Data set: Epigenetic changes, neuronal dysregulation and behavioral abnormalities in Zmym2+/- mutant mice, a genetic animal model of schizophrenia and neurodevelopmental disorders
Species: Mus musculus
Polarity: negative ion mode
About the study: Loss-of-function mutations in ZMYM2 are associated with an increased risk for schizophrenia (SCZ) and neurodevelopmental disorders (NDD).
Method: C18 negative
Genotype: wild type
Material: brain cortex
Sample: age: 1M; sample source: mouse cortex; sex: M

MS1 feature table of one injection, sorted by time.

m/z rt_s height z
88.988 184 8.8e5 -
98.956 184 8.4e5 -
122.976 184 7.0e5 -
146.962 184 3.6e5 -
138.970 184 3.6e5 -
122.976 186 6.3e5 -
98.956 189 7.9e5 -
122.976 189 6.3e5 -
78.959 189 4.1e5 -
146.962 190 3.5e5 -
146.962 192 3.9e5 -
112.986 192 9.9e5 -
88.988 192 8.5e5 -
103.920 192 7.4e5 -
122.976 193 6.6e5 -
78.959 193 4.3e5 -
98.956 195 8.0e5 -
146.962 196 3.4e5 -
98.956 199 7.4e5 -
103.920 199 7.1e5 -
87.925 199 6.8e5 -
78.959 199 4.3e5 -
122.976 199 6.5e5 -
146.962 199 3.7e5 -
98.956 203 7.9e5 -
146.962 203 3.8e5 -
122.976 205 6.4e5 -
103.920 205 7.3e5 -
146.962 205 3.6e5 -
98.956 207 8.4e5 -
87.925 207 7.4e5 -
112.986 207 1.0e6 -
138.970 207 3.8e5 -
174.956 207 1.9e6 -
140.986 207 7.6e5 -
146.962 207 4.1e5 -
98.956 208 8.7e5 -
122.976 208 6.8e5 -
78.959 208 4.3e5 -
98.956 210 7.6e5 -
